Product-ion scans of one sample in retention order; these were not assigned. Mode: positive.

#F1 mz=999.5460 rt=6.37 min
mz,intensity
337.105,999
338.108,268
685.434,191
686.441,165

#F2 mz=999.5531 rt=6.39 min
mz,intensity
337.106,999
338.110,175
685.436,136
686.439,105

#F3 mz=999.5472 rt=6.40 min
mz,intensity
337.105,999
338.110,123
685.432,231
686.433,76

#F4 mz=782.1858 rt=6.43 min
mz,intensity
185.043,123
196.128,126
222.055,105
225.042,193
226.059,130
285.009,123
298.085,105
299.040,123
301.065,105
337.105,333
338.113,109
339.113,109
344.017,109
357.070,116
358.067,168
361.030,221
363.024,109
371.114,119
372.099,154
373.097,193
374.089,140
431.082,130
505.104,144
551.321,221
663.445,501
664.453,161
767.088,112
782.189,999

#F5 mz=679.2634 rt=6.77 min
mz,intensity
337.105,362
338.106,96
365.136,999
366.141,163

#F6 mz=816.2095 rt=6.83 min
mz,intensity
167.053,173
168.049,114
225.035,179
239.100,316
267.163,158
281.050,141
299.062,791
301.057,231
337.102,117
337.143,117
341.019,108
355.071,999
356.061,302
356.090,120
357.068,190
358.087,79
359.027,155
361.044,103
373.075,94
415.053,103
418.997,161
429.084,179
430.089,100
481.231,85
503.114,205
553.005,85
607.406,88
776.036,88

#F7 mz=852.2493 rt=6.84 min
mz,intensity
115.961,84
167.051,84
226.069,105
285.007,273
297.074,163
299.055,378
300.062,447
307.085,122
341.005,113
355.070,999
356.071,407
357.063,145
359.029,203
360.029,136
361.016,110
362.025,87
371.103,752
372.076,96
372.112,264
373.101,154
429.089,189
430.089,325
445.120,389
446.130,87
503.108,125
519.130,119
813.010,102
852.255,148

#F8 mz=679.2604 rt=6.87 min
mz,intensity
337.105,508
338.107,80
365.136,999
366.140,140

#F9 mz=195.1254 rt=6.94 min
mz,intensity
89.058,457
92.943,59
107.070,177
109.006,45
133.081,404
137.073,62
151.090,84
152.913,45
152.933,123
155.932,90
166.101,87
170.944,56
171.949,143
189.957,51
195.122,999

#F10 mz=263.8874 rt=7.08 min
mz,intensity
152.059,92
174.997,54
195.165,43
214.984,54
220.092,114
235.041,57
235.891,70
242.944,49
244.912,49
252.882,73
252.908,51
253.911,60
258.896,89
262.136,999
263.891,116

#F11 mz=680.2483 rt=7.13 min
mz,intensity
337.105,504
338.109,69
365.136,999
366.140,206
367.152,44

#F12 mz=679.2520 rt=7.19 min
mz,intensity
337.105,485
338.099,55
365.137,999
366.138,255

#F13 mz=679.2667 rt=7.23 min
mz,intensity
337.105,327
338.111,47
365.136,999
366.141,176
367.139,43

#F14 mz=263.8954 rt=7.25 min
mz,intensity
139.985,52
148.956,81
182.992,71
199.959,45
209.906,67
223.880,86
230.884,138
232.850,57
233.900,40
234.894,150
235.897,140
249.898,43
251.915,71
252.897,43
253.909,117
254.904,45
262.135,999

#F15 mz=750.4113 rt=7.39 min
mz,intensity
106.043,49
175.153,67
231.017,49
249.162,55
251.212,49
290.926,63
299.922,53
315.268,43
319.792,61
337.102,49
352.885,59
365.144,51
379.120,43
426.178,45
434.152,51
451.116,43
525.198,75
577.524,47
670.469,51
693.352,133
694.347,106
695.347,92
696.369,88
709.083,43
709.379,999
710.390,404
711.370,285
712.377,173

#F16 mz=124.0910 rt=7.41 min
mz,intensity
82.925,211
83.056,344
108.042,489
110.017,200
116.969,999
119.956,267

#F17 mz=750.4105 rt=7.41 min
mz,intensity
108.078,48
145.004,43
197.042,53
211.020,41
271.098,53
297.967,45
300.043,45
319.156,63
425.303,53
436.993,48
447.129,48
461.329,45
471.142,45
495.944,50
505.197,69
597.251,55
622.027,48
677.309,84
693.338,89
694.345,53
695.343,111
707.471,51
709.294,57
709.378,999
710.385,461
711.387,379
712.376,219
747.075,43

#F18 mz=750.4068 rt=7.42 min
mz,intensity
81.065,52
199.156,41
219.093,96
240.932,42
277.310,42
334.074,50
337.115,88
489.184,50
523.224,93
554.015,47
619.160,49
632.421,44
654.329,66
693.341,90
694.353,90
695.347,88
696.349,41
696.376,44
709.290,47
709.379,999
709.441,52
710.389,456
711.385,494
712.375,173

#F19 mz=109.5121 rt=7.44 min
mz,intensity
87.998,342
88.107,208
96.003,188
97.005,999
100.010,215
101.003,201
106.010,966
107.004,154

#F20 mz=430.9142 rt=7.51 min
mz,intensity
90.971,274
158.930,49
158.962,192
226.949,999
281.098,75
418.863,61

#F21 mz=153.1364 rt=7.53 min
mz,intensity
84.956,53
90.944,103
94.894,33
102.926,37
102.950,62
111.086,45
111.962,72
113.959,35
130.012,53
131.951,59
131.971,96
133.948,37
133.973,43
136.953,45
137.962,62
140.953,78
141.961,88
143.924,39
143.969,51
147.954,39
153.136,999

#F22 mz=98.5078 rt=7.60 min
mz,intensity
77.992,253
86.001,63
87.000,999
89.935,86
90.944,72
96.006,454
96.030,86

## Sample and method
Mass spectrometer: maXis
This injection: run type: blank
Project: DrugMetabolism
Keywords: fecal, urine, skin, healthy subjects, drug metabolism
